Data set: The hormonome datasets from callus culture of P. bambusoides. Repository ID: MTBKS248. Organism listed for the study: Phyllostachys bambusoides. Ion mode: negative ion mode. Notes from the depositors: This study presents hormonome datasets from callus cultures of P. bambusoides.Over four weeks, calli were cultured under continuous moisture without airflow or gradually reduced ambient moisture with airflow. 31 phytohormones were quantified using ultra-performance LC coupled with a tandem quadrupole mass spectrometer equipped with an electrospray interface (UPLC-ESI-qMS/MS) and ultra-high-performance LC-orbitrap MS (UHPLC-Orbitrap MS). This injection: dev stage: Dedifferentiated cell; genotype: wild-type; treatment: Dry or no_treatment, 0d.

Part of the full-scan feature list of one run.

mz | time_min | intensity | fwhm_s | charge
178.957 | 9.99 | 1.2e3 | 3 | -
179.083 | 10.07 | 1.5e3 | 16 | -
179.035 | 10.09 | 1.5e5 | 8 | -
179.048 | 10.13 | 7.4e4 | 6 | -
174.049 | 10.13 | 1.1e3 | 10 | -
174.097 | 10.17 | 7.7e2 | 3 | -
179.108 | 10.17 | 1.1e3 | 7 | -
179.002 | 10.21 | 2.8e3 | 5 | -
179.030 | 10.22 | 7.0e2 | 2 | -
174.020 | 10.22 | 1.6e3 | 11 | -
179.010 | 10.25 | 1.1e4 | 113 | -
174.049 | 10.26 | 8.7e2 | 5 | -
179.119 | 10.29 | 5.7e3 | 4 | -
174.097 | 10.31 | 2.9e3 | 9 | -
174.049 | 10.34 | 9.7e2 | 3 | -
179.065 | 10.38 | 7.1e2 | 3 | -
178.958 | 10.39 | 1.0e3 | 2 | -
174.122 | 10.39 | 7.7e3 | 5 | -
179.072 | 10.44 | 4.4e4 | 8 | -
174.020 | 10.46 | 1.1e3 | 12 | -
178.958 | 10.47 | 7.8e2 | 4 | -
178.978 | 10.50 | 2.7e4 | 70 | -
179.030 | 10.53 | 7.5e2 | 3 | -
174.049 | 10.58 | 9.1e2 | 4 | -
179.087 | 10.62 | 5.8e5 | 5 | -
174.085 | 10.66 | 5.1e4 | 6 | -
174.110 | 10.71 | 1.1e3 | 4 | -
179.065 | 10.72 | 5.5e2 | 3 | -
174.056 | 10.76 | 6.2e3 | 8 | -
179.030 | 10.78 | 7.8e2 | 3 | -
174.077 | 10.79 | 6.8e2 | 3 | -
179.108 | 10.80 | 1.4e3 | 10 | -
179.083 | 10.80 | 8.2e2 | 4 | -
179.075 | 10.88 | 1.2e3 | 5 | -
178.943 | 10.90 | 5.7e2 | 2 | -
179.083 | 10.92 | 6.2e2 | 3 | -
174.020 | 10.93 | 1.6e3 | 19 | -
179.062 | 10.99 | 1.5e3 | 3 | -
178.957 | 10.99 | 8.6e2 | 3 | -
174.110 | 11.03 | 2.2e3 | 5 | -
179.071 | 11.03 | 4.9e5 | 7 | -
174.122 | 11.05 | 1.9e4 | 5 | -
174.049 | 11.09 | 1.4e3 | 14 | -
179.108 | 11.11 | 1.4e3 | 5 | -
179.087 | 11.11 | 1.0e3 | 3 | -
174.085 | 11.12 | 2.4e4 | 8 | -
179.060 | 11.13 | 1.5e3 | 3 | -
178.958 | 11.15 | 5.6e2 | 3 | -
174.077 | 11.17 | 4.7e3 | 6 | -
173.995 | 11.18 | 1.1e3 | 10 | -
179.071 | 11.23 | 4.2e5 | 7 | -
174.122 | 11.23 | 2.3e4 | 11 | -
173.995 | 11.28 | 1.3e3 | 4 | -
174.049 | 11.28 | 1.0e3 | 3 | -
179.056 | 11.32 | 4.9e3 | 69 | -
179.082 | 11.35 | 1.0e3 | 4 | -
179.026 | 11.36 | 3.4e3 | 2 | -
179.035 | 11.40 | 9.5e5 | 6 | -
173.926 | 11.41 | 4.9e2 | 3 | -
178.943 | 11.44 | 1.0e3 | 4 | -
174.020 | 11.47 | 9.9e2 | 2 | -
174.077 | 11.48 | 1.2e3 | 2 | -
173.995 | 11.49 | 9.4e2 | 6 | -
263.035 | 11.52 | 3.9e3 | 25 | -
263.140 | 11.56 | 1.4e3 | 5 | -
262.935 | 11.57 | 1.8e3 | 5 | -
269.139 | 11.58 | 1.4e5 | 9 | -
263.112 | 11.60 | 1.9e4 | 9 | -
269.043 | 11.60 | 1.3e3 | 2 | -
269.249 | 11.62 | 1.7e3 | 8 | -
263.093 | 11.66 | 1.1e5 | 5 | -
269.059 | 11.69 | 1.3e3 | 3 | -
269.079 | 11.70 | 8.8e2 | 2 | -
263.104 | 11.71 | 2.0e4 | 11 | -
269.006 | 11.72 | 1.2e3 | 3 | -
269.151 | 11.73 | 1.0e3 | 2 | -
269.123 | 11.75 | 5.2e3 | 6 | -
269.067 | 11.75 | 2.6e3 | 21 | -
269.129 | 11.75 | 1.1e3 | 3 | -
269.151 | 11.79 | 1.7e3 | 3 | -
263.140 | 11.80 | 2.2e3 | 8 | -
269.150 | 11.81 | 3.3e3 | 4 | -
263.150 | 11.83 | 1.9e4 | 5 | -
269.059 | 11.85 | 2.2e3 | 8 | -
263.050 | 11.86 | 1.4e3 | 3 | -
262.935 | 11.87 | 1.2e3 | 8 | -
269.067 | 11.89 | 2.5e3 | 2 | -
269.151 | 11.89 | 1.7e3 | 2 | -
269.114 | 11.89 | 1.3e3 | 4 | -
269.044 | 11.90 | 1.8e3 | 6 | -
269.006 | 12.02 | 1.3e3 | 2 | -
263.140 | 12.02 | 1.4e3 | 2 | -
263.093 | 12.05 | 6.2e4 | 6 | -
269.249 | 12.06 | 1.7e3 | 6 | -
269.167 | 12.08 | 7.0e3 | 6 | -
269.115 | 12.10 | 3.8e3 | 9 | -
263.176 | 12.11 | 6.5e2 | 3 | -
262.935 | 12.12 | 1.8e3 | 7 | -
262.993 | 12.12 | 1.3e3 | 3 | -
269.094 | 12.14 | 2.8e3 | 3 | -
269.078 | 12.15 | 1.7e3 | 3 | -
263.129 | 12.15 | 2.2e4 | 6 | -
263.140 | 12.20 | 1.9e3 | 4 | -
269.103 | 12.20 | 2.6e5 | 5 | -
262.993 | 12.21 | 1.4e3 | 5 | -
269.176 | 12.28 | 2.1e4 | 5 | -
269.123 | 12.30 | 4.6e3 | 6 | -
269.023 | 12.34 | 2.8e3 | 5 | -
263.150 | 12.34 | 1.0e6 | 4 | -
269.129 | 12.35 | 1.2e3 | 3 | -
269.059 | 12.36 | 2.4e3 | 5 | -
269.249 | 12.37 | 1.7e3 | 17 | -
269.093 | 12.40 | 2.0e4 | 4 | -
269.159 | 12.42 | 3.1e4 | 5 | -
263.104 | 12.47 | 7.9e5 | 5 | -
269.151 | 12.50 | 7.4e3 | 5 | -
269.067 | 12.50 | 2.1e3 | 6 | -
269.123 | 12.54 | 1.9e3 | 2 | -
269.059 | 12.56 | 2.4e3 | 8 | -
263.093 | 12.61 | 3.1e6 | 5 | -
269.082 | 12.64 | 1.1e3 | 3 | -
269.124 | 12.66 | 1.9e3 | 4 | -
269.158 | 12.66 | 9.7e2 | 2 | -
269.059 | 12.69 | 2.0e3 | 8 | -
263.069 | 12.69 | 2.8e3 | 4 | -
269.150 | 12.70 | 9.9e3 | 9 | -
263.035 | 12.71 | 1.7e3 | 4 | -
269.123 | 12.75 | 1.3e3 | 4 | -
263.150 | 12.80 | 4.9e4 | 5 | -
269.114 | 12.84 | 1.2e3 | 5 | -
269.159 | 12.84 | 1.2e3 | 3 | -
269.068 | 12.88 | 2.1e3 | 8 | -
263.129 | 12.88 | 6.0e4 | 5 | -
263.140 | 12.91 | 1.2e3 | 2 | -
269.176 | 12.92 | 4.1e4 | 5 | -
262.976 | 12.93 | 1.6e3 | 5 | -
269.060 | 12.95 | 3.3e3 | 6 | -
269.103 | 12.98 | 5.6e4 | 7 | -
262.934 | 13.02 | 1.3e3 | 5 | -
263.176 | 13.06 | 2.9e3 | 5 | -
269.166 | 13.07 | 1.1e6 | 4 | -
269.175 | 13.12 | 4.0e4 | 7 | -
263.129 | 13.12 | 5.6e5 | 5 | -
263.041 | 13.15 | 3.9e3 | 6 | -
263.149 | 13.16 | 9.2e3 | 5 | -
269.025 | 13.16 | 1.9e3 | 6 | -
269.046 | 13.18 | 1.7e3 | 5 | -
263.025 | 13.19 | 5.0e3 | 5 | -
269.139 | 13.21 | 2.0e5 | 7 | -
263.035 | 13.23 | 1.1e3 | 3 | -
262.993 | 13.27 | 9.6e2 | 3 | -
269.088 | 13.28 | 1.6e4 | 51 | -
263.035 | 13.29 | 2.3e3 | 6 | -
268.999 | 13.30 | 5.2e4 | 7 | -
262.934 | 13.30 | 1.5e3 | 2 | -
269.123 | 13.34 | 3.2e3 | 13 | -
269.115 | 13.35 | 2.7e3 | 14 | -
263.177 | 13.38 | 1.9e3 | 4 | -
262.976 | 13.39 | 1.5e3 | 8 | -
269.176 | 13.39 | 2.9e4 | 5 | -
262.935 | 13.42 | 2.0e3 | 10 | -
263.186 | 13.43 | 1.0e3 | 4 | -
269.249 | 13.43 | 1.7e3 | 14 | -
263.035 | 13.44 | 1.3e3 | 4 | -
269.212 | 13.45 | 6.9e3 | 179 | -
263.069 | 13.46 | 2.3e3 | 7 | -
263.140 | 13.47 | 1.6e3 | 6 | -
263.041 | 13.49 | 1.4e3 | 3 | -
262.993 | 13.50 | 9.6e2 | 2 | -
263.056 | 13.53 | 3.1e3 | 11 | -
262.976 | 13.54 | 1.2e3 | 3 | -
268.999 | 13.54 | 2.7e4 | 6 | -
269.081 | 13.54 | 5.3e3 | 7 | -
263.035 | 13.55 | 1.9e3 | 4 | -
263.077 | 13.56 | 9.0e3 | 8 | -
263.041 | 13.60 | 1.4e3 | 4 | -
263.140 | 13.63 | 1.2e3 | 4 | -
263.035 | 13.70 | 1.4e3 | 11 | -
269.114 | 13.71 | 2.3e3 | 11 | -
263.140 | 13.72 | 1.6e3 | 4 | -
262.988 | 13.73 | 1.1e4 | 6 | -
263.041 | 13.75 | 1.5e3 | 3 | -
269.094 | 13.75 | 4.6e3 | 4 | -
269.159 | 13.75 | 1.1e3 | 3 | -
268.999 | 13.76 | 1.8e3 | 2 | -
269.151 | 13.77 | 2.4e3 | 6 | -
262.977 | 13.77 | 1.0e3 | 3 | -
263.140 | 13.81 | 1.9e3 | 9 | -
269.159 | 13.81 | 1.0e3 | 3 | -
262.934 | 13.85 | 2.0e3 | 12 | -
269.082 | 13.87 | 5.1e4 | 5 | -
263.069 | 13.88 | 1.6e3 | 3 | -
269.176 | 13.89 | 3.2e4 | 7 | -
263.035 | 13.93 | 1.7e3 | 4 | -
269.069 | 13.96 | 2.1e3 | 4 | -
263.041 | 13.97 | 1.0e3 | 3 | -
269.123 | 13.98 | 2.6e3 | 9 | -
269.094 | 13.99 | 3.4e3 | 4 | -
269.115 | 13.99 | 1.3e3 | 6 | -
269.059 | 14.00 | 3.3e3 | 6 | -
